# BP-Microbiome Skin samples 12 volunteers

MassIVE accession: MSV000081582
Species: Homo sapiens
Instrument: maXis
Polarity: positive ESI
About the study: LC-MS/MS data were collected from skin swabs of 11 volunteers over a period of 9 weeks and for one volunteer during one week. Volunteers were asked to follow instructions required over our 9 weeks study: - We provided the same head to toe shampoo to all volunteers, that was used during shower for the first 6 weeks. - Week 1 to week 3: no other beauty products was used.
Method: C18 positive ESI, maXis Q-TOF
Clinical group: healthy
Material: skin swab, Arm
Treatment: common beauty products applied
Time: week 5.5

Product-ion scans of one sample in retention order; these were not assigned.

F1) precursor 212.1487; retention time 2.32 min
mz,intensity
99.0456,100
105.0357,32
121.1014,26
136.0792,41
137.0805,50
149.0623,68
150.0614,48
153.0569,45
192.0745,54
194.9561,47
195.1198,92
196.1264,31

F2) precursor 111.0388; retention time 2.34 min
mz,intensity
87.0020,83
97.0247,89
99.0106,49
100.0319,81
102.0360,100
108.9611,61

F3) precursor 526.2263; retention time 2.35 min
mz,intensity
190.0631,57
195.0977,66
207.0771,44
211.0739,45
229.1031,37
251.1052,50
252.1031,43
273.1753,41
275.1041,71
293.1143,36
295.0077,42
311.1247,100
313.1672,57
315.0945,53
330.9716,60
339.1443,41
347.1436,83
389.1280,48
404.0764,50
413.0490,44
419.0095,43
483.1408,41

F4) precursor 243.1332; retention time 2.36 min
mz,intensity
117.0945,76
125.0978,44
129.0643,74
132.1198,46
133.0987,38
134.8322,6
137.0619,38
147.8196,48
149.0816,59
161.0963,58
165.0948,62
197.1307,100
198.1276,47
206.7797,52
207.1358,49
225.1175,38

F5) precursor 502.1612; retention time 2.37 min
mz,intensity
138.0528,15
183.0741,20
214.0869,18
229.1031,15
257.1309,22
272.1445,16
276.9305,13
283.0175,14
317.0843,14
396.4086,25
411.1281,40
442.1783,12
442.2494,15
457.0663,16
483.1888,20
487.1297,14
488.1964,12
492.4355,14
499.1459,23
500.2747,17
500.3192,13
502.1630,100

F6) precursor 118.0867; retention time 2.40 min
mz,intensity
93.0405,21
118.0864,100

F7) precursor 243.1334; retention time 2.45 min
mz,intensity
86.0977,100
88.0584,51
93.0694,40
113.0959,36
129.0667,52
132.0970,93
137.1318,41
148.1196,28
149.0914,34
151.0371,32
167.1138,46
183.1038,34
197.1285,71
197.1524,57
198.1110,31
198.1361,36
199.1785,40
205.0939,32
227.1246,40
243.1298,77

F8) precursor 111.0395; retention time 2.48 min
mz,intensity
79.0170,39
92.9505,48
96.0093,100
99.0129,56
99.9922,16
111.0378,23

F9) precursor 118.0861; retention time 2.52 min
mz,intensity
83.0864,11
118.0860,100

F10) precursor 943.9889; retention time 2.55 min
mz,intensity
173.0768,30
197.1329,24
213.0877,26
283.1181,27
284.1493,21
317.7150,26
327.0846,26
398.1206,31
501.0446,25
503.0089,31
503.1248,28
523.9048,24
579.1835,32
618.9105,31
677.9609,26
765.5844,22
836.1832,31
849.1385,24
878.9804,34
895.6973,38
901.6747,31
943.9855,100

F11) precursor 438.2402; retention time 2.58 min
mz,intensity
158.0128,23
194.0773,25
201.1106,20
258.1905,31
262.0764,20
305.0901,28
306.1083,18
308.1220,26
309.0089,25
311.1618,23
313.0724,25
321.0296,23
331.2069,25
339.1738,20
379.1810,23
380.2734,27
385.0956,20
395.0485,29
419.2702,29
421.2304,21
421.8753,33
438.2356,100

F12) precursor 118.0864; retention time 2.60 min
mz,intensity
78.9056,4
118.0865,100

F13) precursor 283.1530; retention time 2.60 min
mz,intensity
109.1085,31
115.0854,43
133.0996,35
171.0999,36
174.1637,45
187.1229,33
189.0094,28
190.9796,34
211.1362,33
219.1221,27
227.0766,36
247.2439,30
249.1512,31
265.1409,33
265.2494,26
266.1487,26
266.9227,27
267.1143,30
267.1403,26
267.2275,37
268.0606,25
283.1507,100

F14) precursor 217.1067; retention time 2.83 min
mz,intensity
109.0960,29
111.0440,28
131.0981,27
131.1664,10
137.0969,28
155.0709,28
172.9721,26
173.0772,28
174.0667,24
183.1010,32
189.0942,27
195.0366,9
199.1419,29
201.0795,31
217.1040,100

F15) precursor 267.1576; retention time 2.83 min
mz,intensity
110.8702,7
123.1445,7
143.0871,79
155.0803,100
159.0791,54
173.1055,54
176.0472,68
178.0629,65
180.9179,72
195.1283,49
201.0118,77
207.2088,54
217.1081,62
232.1008,64
249.1124,72
249.1418,54
250.1186,84
251.1257,59

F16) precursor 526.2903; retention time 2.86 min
mz,intensity
105.0643,56
180.1674,49
181.0498,100
185.0916,25
190.0933,28
208.0452,27
264.9063,46
283.1376,42
288.1677,21
305.2636,23
320.8158,35
328.1135,29
334.2237,33
341.2270,56
448.2732,32
451.1779,28
455.2322,42
465.0528,25
509.2206,23
523.3268,30
526.2850,67
526.2923,40

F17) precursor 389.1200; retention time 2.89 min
mz,intensity
89.0611,86
120.0776,56
129.0508,66
132.1130,78
149.0209,77
153.0889,64
167.0341,89
171.1026,62
189.0914,71
201.1443,77
209.0931,88
227.1874,82
243.0854,66
261.0957,85
274.1093,100
275.1536,81
333.1996,58
337.1593,67
341.0617,60
355.1816,58
387.0798,70
387.2989,71

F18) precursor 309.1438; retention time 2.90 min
mz,intensity
139.0450,38
184.0626,40
193.1533,41
209.1161,34
215.1412,39
219.0838,40
220.0686,38
238.0825,50
239.0793,54
246.1198,67
249.1480,35
250.9461,30
257.0639,50
257.1532,34
263.0523,40
274.1322,34
275.1997,39
283.0242,33
291.1280,34
298.0681,46
307.1517,44
309.1451,100

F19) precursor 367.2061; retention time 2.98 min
mz,intensity
121.9627,27
133.0812,32
133.0973,38
148.0518,29
155.0481,23
168.1200,24
178.0867,23
185.1105,31
196.0707,24
203.0829,22
205.1194,25
210.9456,25
211.1246,25
220.1120,29
222.0066,44
224.1384,33
309.1626,25
331.1380,57
365.1299,25
365.1901,26
365.3883,37
367.2056,100

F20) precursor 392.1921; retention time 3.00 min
mz,intensity
119.0646,23
163.0704,33
167.1086,23
177.0870,22
178.0974,21
179.1149,32
182.0695,23
196.0763,20
197.0351,26
201.0879,19
221.1100,22
259.7067,22
260.1503,100
261.0443,19
261.1578,21
261.2045,27
271.0863,20
281.1745,25
355.1816,22
365.1984,36
369.2059,38
392.1903,57

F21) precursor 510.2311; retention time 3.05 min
mz,intensity
143.0847,13
160.0885,15
176.8076,15
181.0494,100
181.0917,14
182.0534,13
199.0564,13
203.7578,13
219.1014,15
232.1522,15
267.1621,23
268.1549,15
274.1190,15
283.0776,16
293.1360,17
317.1479,14
323.1342,13
343.1035,17
344.1119,15
383.7973,14
404.1722,14
498.4932,14

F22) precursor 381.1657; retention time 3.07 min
mz,intensity
80.9476,35
115.0790,38
126.1004,45
130.8705,31
185.0266,38
203.0943,41
211.1361,39
219.0926,30
223.0236,48
235.0569,37
252.0399,35
266.1923,45
294.9120,36
327.1310,45
327.1581,58
345.1431,100
359.2468,34
362.1880,43
363.1517,49
363.1875,36
363.3011,39
365.2286,30

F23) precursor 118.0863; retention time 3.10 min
mz,intensity
116.9827,28
117.9695,21
118.0365,19
118.0862,100
118.1185,20

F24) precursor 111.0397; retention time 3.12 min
mz,intensity
87.0057,98
97.0277,100
98.9394,45
99.0126,55
106.9555,39

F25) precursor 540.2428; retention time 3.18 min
mz,intensity
92.9543,36
117.0687,40
137.0566,39
139.0473,36
151.0761,45
162.0641,42
163.0771,99
177.0909,100
181.0481,99
185.0943,38
189.0969,53
197.0406,40
221.1177,86
255.1138,43
287.1300,46
298.1024,39
331.1522,52
332.1565,46
340.1482,36
343.1077,52
343.1649,41
387.1071,58

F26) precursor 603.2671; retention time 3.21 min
mz,intensity
118.1033,18
167.0717,62
184.0733,18
191.0399,18
227.0597,25
228.0780,20
235.0952,16
245.0677,72
246.0717,18
263.0788,50
264.0831,17
267.1109,16
401.1443,16
414.9215,18
415.1630,100
415.2293,22
415.3112,18
416.1664,54
441.1477,18
492.1838,16
518.3539,25
529.2413,17

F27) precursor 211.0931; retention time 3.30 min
mz,intensity
89.0592,52
99.0382,49
116.0042,50
125.9887,21
129.0529,37
149.0583,46
150.0588,56
175.0988,48
195.1259,100
200.0910,68

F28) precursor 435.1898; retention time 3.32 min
mz,intensity
107.0473,21
133.0651,56
139.0504,55
140.9501,14
151.0101,15
153.0937,14
154.0965,17
176.1157,19
181.0489,15
184.0760,18
275.1930,16
277.1686,14
313.1988,15
320.1252,16
347.2165,15
349.1529,15
362.1464,14
382.9916,16
383.2445,14
384.8730,14
431.3680,24
435.1912,100

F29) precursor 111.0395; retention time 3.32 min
mz,intensity
79.0169,23
86.9983,44
88.0248,100
88.0397,17
97.0071,32
99.0144,90

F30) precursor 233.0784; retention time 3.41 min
mz,intensity
85.9133,1
144.1401,8
161.0963,8
163.1364,3
179.1069,6
182.9961,8
184.0707,8
203.0972,6
206.9685,8
209.9074,2
217.1066,7
233.0787,100

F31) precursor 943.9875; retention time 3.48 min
mz,intensity
123.0474,29
205.0766,29
264.9224,34
271.1091,41
283.0910,30
308.0938,28
387.2282,30
393.1853,29
437.2177,31
553.6454,29
557.1638,34
566.6686,28
574.2274,32
591.5968,22
597.6223,23
599.2514,35
772.4138,26
795.7313,25
820.9042,22
832.7482,42
908.3120,24
943.9978,100

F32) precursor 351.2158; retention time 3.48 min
mz,intensity
108.0499,40
121.0379,48
133.0628,65
135.0053,49
147.1123,62
159.1417,7
189.0777,56
209.0901,63
217.1461,57
233.0830,41
233.1559,67
235.0935,44
273.1423,43
289.9893,93
317.1904,55
330.2341,78
332.2856,48
333.2926,61
334.3034,38
349.1083,56
349.1644,70
351.2124,100

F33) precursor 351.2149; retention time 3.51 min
mz,intensity
126.0646,19
129.0913,22
151.0711,16
153.0912,18
163.0753,20
177.0428,13
205.8972,15
212.9335,21
231.0478,19
250.0648,13
251.1821,19
274.1122,14
275.1631,15
278.1456,23
284.9133,18
290.1314,14
296.1352,28
313.1985,15
314.2478,14
333.2246,18
335.1434,16
351.2117,100

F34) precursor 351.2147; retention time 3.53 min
mz,intensity
93.0674,50
101.0584,32
167.0314,45
177.1673,38
203.1233,37
205.0879,36
221.9531,37
241.0994,37
250.0838,46
282.1652,30
289.9859,46
314.2233,26
315.1790,44
316.1821,44
333.1990,43
333.2900,35
334.2089,45
335.2090,18
335.3255,44
348.3138,15
349.1676,59
351.2118,100

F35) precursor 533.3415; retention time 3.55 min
mz,intensity
102.0681,51
124.0793,55
133.0835,37
136.0745,37
173.1315,37
199.1333,48
211.1736,37
221.1365,47
223.0770,37
232.1249,40
269.8307,37
317.0948,38
367.2410,37
393.1537,40
405.7403,42
429.1700,48
453.0543,45
488.1611,37
507.4946,50
525.3237,39
525.8260,100
533.3372,37

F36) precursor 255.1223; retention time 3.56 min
mz,intensity
87.0464,12
89.0592,53
111.0774,54
137.1340,37
149.0577,100
152.1506,53
158.0176,27
169.0931,59
174.1269,37
177.1064,25
179.1094,46
196.0456,56
196.9736,44
197.1270,64
201.0681,53
213.9967,15
220.1295,31
235.1269,47
237.1554,44
237.2564,23
239.1463,58
255.1200,78

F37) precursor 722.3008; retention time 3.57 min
mz,intensity
137.0595,11
181.0487,100
181.0740,9
182.0491,10
183.0579,8
189.0913,10
195.0782,8
198.0828,8
199.0557,17
206.1341,9
211.0783,8
253.1331,10
313.0862,8
314.1494,9
325.0919,12
343.0999,31
365.0804,9
424.2301,9
477.2900,10
528.2815,11
672.5876,8
685.1897,8

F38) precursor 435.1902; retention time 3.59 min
mz,intensity
107.0484,14
121.0402,23
131.8412,6
133.0606,6
153.1257,8
171.1025,6
209.0845,7
213.1195,6
228.1472,8
229.1121,7
231.1266,6
233.7725,7
245.1477,6
307.2117,6
309.1031,6
313.0406,6
387.2010,6
399.2000,7
417.1830,25
417.2372,9
418.1817,9
435.1892,100

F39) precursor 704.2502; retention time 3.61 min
mz,intensity
167.0687,38
181.0478,100
182.0588,38
203.1000,30
223.0920,33
237.0484,33
295.1238,39
301.1133,42
341.2085,31
344.1046,40
361.0087,32
366.1372,42
377.2323,43
401.1207,34
433.1371,40
436.1585,42
442.9688,32
490.8134,30
536.2390,38
561.2774,31
589.7948,41
609.2742,43

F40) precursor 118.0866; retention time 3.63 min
mz,intensity
80.9941,18
118.0855,100

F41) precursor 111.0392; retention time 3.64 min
mz,intensity
87.0057,66
91.0285,62
96.0111,36
97.0286,47
99.0140,100
99.1193,25
99.8808,29
109.0399,28
111.0397,56

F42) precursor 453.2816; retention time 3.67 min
mz,intensity
211.1389,35
214.0898,46
266.1404,56
287.1425,38
327.2173,36
331.1233,35
333.1703,50
341.0872,36
353.1873,38
357.1999,35
358.2076,43
382.2993,38
391.2286,54
394.2306,36
417.1923,35
419.2413,39
432.2809,46
435.2703,41
442.1280,39
451.2351,100
451.2682,73
453.2776,47

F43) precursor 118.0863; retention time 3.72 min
mz,intensity
100.0716,18
118.0863,100

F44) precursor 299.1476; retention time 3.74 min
mz,intensity
99.1234,30
111.0105,33
125.1535,6
133.0917,46
139.0755,31
154.0941,41
175.1069,22
186.8565,19
195.1199,31
200.2516,52
206.9771,5
211.0698,22
227.1216,23
239.2388,18
248.1700,25
271.2239,38
281.1484,34
282.0252,17
282.1521,26
293.1668,28
299.1454,100

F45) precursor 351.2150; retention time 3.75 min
mz,intensity
97.0659,50
99.0442,55
109.0836,74
115.0727,50
119.0907,42
123.0783,56
140.0736,34
161.1342,36
183.0984,38
197.0826,70
227.1425,32
251.1225,42
285.9851,33
294.1173,48
297.1148,33
307.2432,46
315.1793,51
317.1765,52
333.1670,34
333.2008,63
349.2042,100
349.6993,34

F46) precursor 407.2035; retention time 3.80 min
mz,intensity
109.0005,40
125.0600,45
125.0934,41
159.0991,57
159.1216,38
189.1296,37
202.0814,36
205.0795,33
221.1454,42
227.1288,66
245.1383,33
249.1134,32
250.1153,40
251.1674,34
253.1300,36
351.2138,40
364.1922,37
373.1824,35
373.2427,40
387.1540,39
387.2244,40
407.2061,100

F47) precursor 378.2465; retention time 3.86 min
mz,intensity
94.0789,58
113.0980,45
121.0970,86
135.0816,81
153.0987,89
189.0942,52
198.1137,67
232.0705,82
233.0838,78
243.1319,34
247.0876,67
291.1993,100
297.1902,66
307.1909,81
319.0024,71
321.9919,88
323.0450,49
323.1558,81
341.1960,82
344.1858,63
361.2241,67
376.1829,40

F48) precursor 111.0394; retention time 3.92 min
mz,intensity
79.0187,14
88.0250,52
96.0103,100
97.0207,55
98.8978,10
98.9868,32
99.0127,51
100.0319,56
104.9400,43
106.0364,58

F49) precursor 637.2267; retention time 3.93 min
mz,intensity
83.0520,41
123.0761,35
161.0912,40
177.0509,69
184.0787,65
252.0558,45
252.9624,57
256.0609,35
306.1324,53
307.1814,50
314.0402,58
327.1130,34
373.1582,33
373.1851,38
440.1515,73
499.1681,52
588.0339,39
601.3020,36
617.3629,32
635.2077,40
635.3596,35
637.2284,100

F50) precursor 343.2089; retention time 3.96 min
mz,intensity
95.0483,43
105.0331,100
124.0771,42
153.0888,36
154.0915,38
159.1141,37
163.0728,37
179.1068,34
209.1591,38
210.1579,49
241.0130,52
268.0475,36
273.1784,34
275.1402,53
291.1821,35
294.9460,35
311.2244,61
323.1591,38
325.1097,38
325.1599,42
325.2352,40
341.1973,42

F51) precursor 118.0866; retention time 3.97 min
mz,intensity
118.0870,100
118.2569,10

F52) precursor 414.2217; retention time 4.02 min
mz,intensity
99.0422,89
116.0706,92
125.0000,94
139.0801,59
167.0751,68
173.1210,73
175.1068,64
181.0863,83
196.0734,91
236.1432,61
249.1542,61
260.1713,76
265.1425,100
340.1297,61
341.2047,68
350.2160,74
353.3331,71
373.2427,82
377.2206,64
395.2536,67
397.2195,77
397.2599,61

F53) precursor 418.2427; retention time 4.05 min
mz,intensity
113.0747,33
139.1153,28
148.0566,34
167.0675,100
169.0854,30
181.0490,34
187.0468,31
195.1088,34
203.1426,31
205.0909,38
211.1506,31
215.1412,53
231.0541,30
238.0932,31
251.0784,36
263.0943,31
283.1681,34
318.2607,35
380.2422,30
382.2024,31
383.2252,32
408.0865,28

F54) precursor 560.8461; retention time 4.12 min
mz,intensity
122.0719,47
124.0838,45
133.0846,100
166.0898,32
175.0910,35
177.1117,36
178.1158,32
187.1092,34
188.1031,33
209.0758,31
219.1221,32
221.1456,36
255.1773,34
264.1076,32
365.1336,32
436.2954,35
437.2135,34
447.1920,32
458.7891,48
519.0060,42
524.8147,32
528.2267,40

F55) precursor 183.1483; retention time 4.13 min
mz,intensity
88.9336,41
117.9458,41
141.9566,71
155.8660,5
156.1366,100
159.9729,38

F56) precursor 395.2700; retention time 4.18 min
mz,intensity
112.0855,30
118.0864,100
119.0893,26
125.0646,23
140.0714,21
149.0259,30
153.0693,17
153.0865,17
169.1605,17
209.1622,21
227.1569,26
237.1496,17
245.1884,20
254.0483,22
277.1193,19
278.1908,18
281.1714,22
290.2775,32
309.7223,17
311.1443,25
337.1011,17
359.2660,18

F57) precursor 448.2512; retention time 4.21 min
mz,intensity
127.0757,48
127.1138,76
152.0787,63
163.0781,47
182.0482,44
187.0958,65
189.1134,65
207.1488,53
225.1129,49
227.1247,75
227.1576,57
228.1384,43
291.1724,49
351.2104,42
388.2596,49
408.2233,41
411.2292,43
413.2171,100
414.2137,50
416.2270,41
429.2553,41
441.2971,53

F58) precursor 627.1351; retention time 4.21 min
mz,intensity
89.0621,70
113.0579,41
156.0871,47
177.1139,41
188.1115,58
199.1252,45
243.1196,43
256.1693,64
282.0788,42
307.1841,43
323.1846,51
330.2128,56
337.1340,100
361.7194,61
403.2101,49
428.7713,41
443.1742,43
465.9925,46
525.2617,43
562.3475,42
568.8293,49
624.2932,47

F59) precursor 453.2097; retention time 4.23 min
mz,intensity
84.0460,34
89.0649,20
123.1225,25
125.0313,25
139.0498,24
179.0671,25
187.1149,25
207.0974,28
210.1265,21
215.0802,26
227.0827,21
254.1624,24
260.1075,20
312.1832,23
386.0443,20
393.0676,22
408.2595,25
417.3065,25
451.1993,21
451.2587,43
451.2901,25
453.2109,100

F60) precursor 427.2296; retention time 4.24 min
mz,intensity
101.0645,15
111.0797,12
117.0430,16
118.0884,11
131.0527,13
135.0771,12
137.0894,13
141.0967,11
155.1101,13
166.1285,14
211.0952,21
225.1487,11
229.0864,13
240.1253,11
246.1387,12
260.9225,11
273.2478,12
346.0880,13
368.2213,11
413.2473,12
425.2672,13
427.2323,100

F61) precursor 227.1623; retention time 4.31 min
mz,intensity
105.0317,50
109.1044,48
114.0874,57
132.9621,37
136.0723,35
139.0708,45
140.0501,67
149.0638,79
163.9627,32
185.1025,45
188.0214,65
191.1802,100
202.9670,56
211.0929,30
215.1005,49

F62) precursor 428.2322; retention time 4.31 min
mz,intensity
110.9749,87
114.0938,69
133.9910,79
155.1051,74
174.1323,77
185.9717,83
199.1476,100
211.1276,84
221.0835,77
232.1130,83
241.1027,70
249.0979,73
282.1822,69
290.9755,77
307.1491,64
333.1597,73
350.1977,64
372.1990,70
387.2794,69
413.2431,70
426.2451,77
428.2382,94

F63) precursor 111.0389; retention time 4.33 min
mz,intensity
88.0221,100
97.0306,58
99.0126,76
102.0340,56
109.0358,16
